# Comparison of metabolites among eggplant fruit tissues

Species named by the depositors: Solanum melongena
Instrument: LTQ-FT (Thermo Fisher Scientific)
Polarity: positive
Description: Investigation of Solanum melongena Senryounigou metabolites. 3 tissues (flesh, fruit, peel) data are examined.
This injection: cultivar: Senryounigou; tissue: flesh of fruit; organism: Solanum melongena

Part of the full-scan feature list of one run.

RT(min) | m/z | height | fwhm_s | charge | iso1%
50.93 | 376.019 | 1.6e3 | 32 | - | -
50.93 | 1132.790 | 1.3e3 | 49 | - | -
50.93 | 1118.600 | 7.6e2 | 81 | - | -
50.93 | 1118.857 | 7.4e2 | 38 | - | -
50.93 | 376.014 | 6.7e2 | 72 | - | -
51.03 | 189.015 | 5.2e2 | 17 | - | -
51.08 | 1125.744 | 8.4e2 | 162 | - | -
51.13 | 469.354 | 1.9e3 | 182 | - | -
51.13 | 1118.777 | 1.8e3 | 78 | - | -
51.13 | 1118.630 | 1.0e3 | 168 | - | -
51.13 | 810.373 | 9.1e2 | 26 | - | -
51.13 | 117.590 | 7.3e2 | 26 | - | -
51.13 | 609.243 | 7.0e2 | 118 | - | -
51.13 | 559.342 | 5.4e2 | 20 | - | -
51.13 | 391.276 | 5.1e2 | 32 | - | -
51.13 | 1124.440 | 4.4e2 | 20 | 3 | 317
51.18 | 235.177 | 2.6e3 | 52 | - | -
51.18 | 610.260 | 8.5e2 | 78 | - | -
51.18 | 609.229 | 7.6e2 | 142 | - | -
51.18 | 1139.485 | 7.4e2 | 61 | - | -
51.18 | 1125.515 | 6.7e2 | 214 | - | -
51.22 | 236.184 | 2.6e3 | 84 | - | -
51.22 | 702.507 | 2.5e3 | 58 | 1 | 50
51.22 | 377.041 | 1.9e3 | 49 | - | -
51.22 | 376.048 | 1.1e3 | 101 | - | -
51.22 | 885.555 | 8.4e2 | 17 | - | -
51.22 | 188.013 | 4.8e2 | 38 | - | -
51.27 | 378.039 | 2.9e3 | 26 | 1 | 20
51.27 | 1139.742 | 2.3e3 | 177 | 1 | 68
51.27 | 378.016 | 2.3e3 | 43 | - | -
51.27 | 1123.593 | 1.8e3 | 29 | - | -
51.27 | 378.029 | 1.7e3 | 58 | - | -
51.27 | 872.554 | 1.7e3 | 23 | - | -
51.27 | 537.150 | 1.0e3 | 14 | - | -
51.27 | 716.523 | 9.4e2 | 23 | - | -
51.27 | 1139.784 | 8.3e2 | 142 | - | -
51.27 | 188.017 | 8.2e2 | 46 | - | -
51.27 | 309.998 | 7.5e2 | 37 | - | -
51.27 | 559.353 | 7.3e2 | 29 | - | -
51.27 | 1102.580 | 6.8e2 | 136 | - | -
51.27 | 266.232 | 6.3e2 | 29 | - | -
51.27 | 872.656 | 6.3e2 | 17 | - | -
51.27 | 380.012 | 3.9e2 | 29 | - | -
51.32 | 376.019 | 2.1e3 | 23 | - | -
51.32 | 1125.712 | 1.6e3 | 75 | - | -
51.32 | 609.268 | 1.2e3 | 46 | - | -
51.32 | 1120.697 | 8.5e2 | 20 | - | -
51.32 | 117.589 | 6.9e2 | 55 | - | -
51.32 | 235.168 | 6.0e2 | 43 | - | -
51.32 | 873.634 | 5.6e2 | 26 | - | -
51.37 | 376.024 | 1.9e3 | 104 | - | -
51.37 | 308.001 | 1.2e3 | 26 | - | -
51.37 | 1102.536 | 9.3e2 | 26 | - | -
51.37 | 1103.755 | 6.7e2 | 176 | - | -
51.37 | 810.850 | 5.7e2 | 37 | - | -
51.41 | 609.294 | 2.4e3 | 144 | - | -
51.41 | 611.288 | 1.1e3 | 87 | - | -
51.41 | 1133.708 | 1.0e3 | 29 | - | -
51.41 | 378.051 | 9.0e2 | 34 | - | -
51.41 | 1118.864 | 8.4e2 | 32 | 1 | 51
51.41 | 379.030 | 7.4e2 | 61 | - | -
51.41 | 561.841 | 5.1e2 | 35 | - | -
51.46 | 795.581 | 2.0e3 | 32 | - | -
51.46 | 810.438 | 1.3e3 | 14 | 2 | 61
51.46 | 686.484 | 1.2e3 | 124 | - | -
51.46 | 380.022 | 1.1e3 | 43 | - | -
51.46 | 1133.793 | 1.1e3 | 52 | - | -
51.46 | 188.017 | 5.8e2 | 49 | - | -
51.46 | 570.307 | 5.8e2 | 34 | - | -
51.51 | 541.281 | 1.5e3 | 69 | - | -
51.51 | 777.552 | 1.2e3 | 40 | - | -
51.51 | 377.032 | 4.5e2 | 55 | - | -
51.56 | 615.498 | 2.0e3 | 26 | - | -
51.56 | 607.265 | 6.8e2 | 43 | - | -
51.56 | 810.895 | 6.0e2 | 23 | - | -
51.61 | 235.173 | 1.3e3 | 18 | - | -
51.61 | 189.014 | 5.3e2 | 49 | - | -
51.65 | 1101.826 | 8.6e2 | 139 | - | -
51.65 | 778.497 | 7.1e2 | 43 | - | -
51.65 | 1102.555 | 3.9e2 | 20 | - | -
51.70 | 1118.579 | 6.0e2 | 55 | - | -
51.75 | 615.499 | 2.0e3 | 23 | 1 | 41
51.75 | 378.015 | 1.7e3 | 15 | - | -
51.75 | 810.962 | 6.9e2 | 66 | - | -
51.75 | 615.474 | 4.7e2 | 26 | - | -
51.80 | 1120.696 | 1.1e3 | 20 | - | -
51.80 | 956.631 | 1.0e3 | 38 | - | -
51.80 | 559.343 | 5.7e2 | 75 | - | -
51.85 | 540.612 | 2.7e3 | 133 | - | -
51.85 | 304.641 | 8.1e2 | 115 | - | -
51.85 | 117.589 | 5.2e2 | 66 | - | -
51.90 | 381.036 | 1.8e3 | 121 | - | -
51.90 | 569.827 | 5.2e2 | 75 | - | -
51.90 | 1140.535 | 4.9e2 | 20 | - | -
51.90 | 1133.652 | 4.3e2 | 17 | - | -
51.94 | 1118.779 | 2.2e3 | 75 | - | -
51.94 | 1146.756 | 1.0e3 | 101 | - | -
51.94 | 1123.860 | 6.9e2 | 17 | - | -
51.94 | 1124.435 | 4.8e2 | 29 | - | -
51.94 | 726.505 | 4.2e2 | 11 | - | -
51.99 | 540.947 | 2.5e3 | 23 | - | -
51.99 | 1123.783 | 2.2e3 | 77 | - | -
51.99 | 716.568 | 1.7e3 | 43 | - | -
51.99 | 1119.817 | 1.3e3 | 69 | - | -
51.99 | 1120.756 | 1.3e3 | 55 | - | -
51.99 | 380.025 | 9.2e2 | 107 | - | -
51.99 | 551.833 | 4.4e2 | 14 | - | -
52.04 | 378.016 | 1.7e3 | 40 | - | -
52.04 | 1119.601 | 6.1e2 | 101 | - | -
52.04 | 810.326 | 5.0e2 | 43 | - | -
52.04 | 810.350 | 4.7e2 | 60 | - | -
52.04 | 1126.719 | 3.9e2 | 20 | - | -
52.09 | 376.019 | 1.9e3 | 52 | - | -
52.09 | 1118.902 | 6.9e2 | 28 | - | -
52.09 | 1133.798 | 5.2e2 | 20 | - | -
52.13 | 872.554 | 1.8e3 | 35 | - | -
52.13 | 724.492 | 6.9e2 | 28 | - | -
52.13 | 1103.669 | 5.4e2 | 23 | - | -
52.18 | 1119.695 | 2.2e3 | 20 | - | -
52.18 | 235.177 | 2.2e3 | 86 | - | -
52.18 | 1101.609 | 1.3e3 | 83 | 1 | 64
52.18 | 1124.779 | 1.3e3 | 37 | - | -
52.18 | 1102.791 | 1.2e3 | 57 | - | -
52.18 | 871.428 | 8.0e2 | 28 | - | -
52.18 | 1118.551 | 7.5e2 | 194 | - | -
52.18 | 561.789 | 7.1e2 | 17 | - | -
52.18 | 235.189 | 5.6e2 | 40 | - | -
52.23 | 378.039 | 2.3e3 | 31 | - | -
52.23 | 1118.648 | 1.4e3 | 37 | - | -
52.23 | 376.048 | 1.0e3 | 66 | - | -
52.23 | 235.191 | 4.7e2 | 26 | - | -
52.28 | 1119.781 | 1.4e3 | 57 | - | -
52.28 | 435.802 | 8.5e2 | 54 | - | -
52.28 | 1119.002 | 4.2e2 | 23 | - | -
52.32 | 873.531 | 8.7e2 | 95 | - | -
52.32 | 873.554 | 6.9e2 | 34 | - | -
52.32 | 117.589 | 6.6e2 | 34 | - | -
52.32 | 189.015 | 5.6e2 | 81 | - | -
52.37 | 609.269 | 9.8e2 | 69 | - | -
52.37 | 609.319 | 6.6e2 | 75 | - | -
52.37 | 376.054 | 6.0e2 | 104 | - | -
52.37 | 810.890 | 5.1e2 | 43 | - | -
52.42 | 382.029 | 8.9e2 | 133 | - | -
52.42 | 1125.743 | 8.9e2 | 78 | - | -
52.42 | 810.831 | 5.3e2 | 31 | - | -
52.42 | 1124.867 | 4.9e2 | 35 | - | -
52.47 | 541.281 | 6.5e2 | 43 | - | -
52.47 | 1124.477 | 5.8e2 | 136 | - | -
52.47 | 377.032 | 5.0e2 | 70 | - | -
52.47 | 1123.901 | 3.6e2 | 23 | - | -
52.52 | 874.584 | 1.6e3 | 150 | - | -
52.52 | 1125.598 | 6.5e2 | 92 | - | -
52.56 | 391.272 | 3.2e2 | 46 | - | -
52.61 | 376.019 | 1.4e3 | 29 | - | -
52.61 | 380.027 | 6.5e2 | 40 | - | -
52.61 | 1109.662 | 6.3e2 | 46 | - | -
52.61 | 379.031 | 4.6e2 | 151 | - | -
52.61 | 378.005 | 4.1e2 | 17 | - | -
52.66 | 1123.594 | 1.7e3 | 23 | - | -
52.66 | 1139.700 | 1.6e3 | 17 | - | -
52.66 | 1123.821 | 1.1e3 | 58 | - | -
52.66 | 872.475 | 1.0e3 | 101 | - | -
52.66 | 1126.656 | 5.8e2 | 26 | - | -
52.66 | 1118.599 | 5.6e2 | 72 | - | -
52.66 | 391.289 | 5.0e2 | 23 | - | -
52.66 | 379.045 | 4.6e2 | 38 | - | -
52.71 | 872.629 | 2.2e3 | 197 | - | -
52.71 | 824.552 | 8.5e2 | 20 | - | -
52.71 | 1126.714 | 3.8e2 | 20 | - | -
52.76 | 379.038 | 2.4e3 | 96 | - | -
52.76 | 435.788 | 7.9e2 | 162 | 2 | 65
52.76 | 1124.789 | 7.3e2 | 35 | - | -
52.76 | 117.589 | 6.8e2 | 32 | - | -
52.76 | 1119.556 | 6.0e2 | 78 | - | -
52.76 | 377.036 | 4.0e2 | 67 | - | -
52.80 | 1118.646 | 7.0e2 | 81 | 1 | 82
52.80 | 871.432 | 6.3e2 | 81 | - | -
52.85 | 378.040 | 2.4e3 | 78 | - | -
52.85 | 376.019 | 1.3e3 | 32 | - | -
52.90 | 436.276 | 1.0e3 | 153 | - | -
52.90 | 873.633 | 8.4e2 | 93 | - | -
52.95 | 435.781 | 1.2e3 | 113 | - | -
52.95 | 570.827 | 1.0e3 | 49 | - | -
52.95 | 540.613 | 9.6e2 | 85 | - | -
52.95 | 1120.755 | 9.3e2 | 23 | - | -
52.95 | 1102.580 | 7.2e2 | 127 | - | -
52.95 | 1101.831 | 4.8e2 | 38 | - | -
53.00 | 378.015 | 1.3e3 | 20 | - | -
53.00 | 436.289 | 9.5e2 | 73 | - | -
53.00 | 872.653 | 8.3e2 | 142 | - | -
53.00 | 1125.766 | 6.7e2 | 32 | - | -
53.00 | 1119.629 | 6.5e2 | 73 | - | -
53.00 | 810.941 | 6.4e2 | 70 | - | -
53.00 | 377.044 | 5.5e2 | 32 | - | -
53.00 | 561.830 | 4.7e2 | 41 | - | -
53.00 | 435.756 | 4.4e2 | 61 | - | -
53.05 | 872.527 | 2.3e3 | 197 | - | -
53.05 | 871.499 | 1.7e3 | 174 | 1 | 63
53.05 | 872.658 | 5.6e2 | 29 | - | -
53.10 | 871.473 | 1.6e3 | 183 | - | -
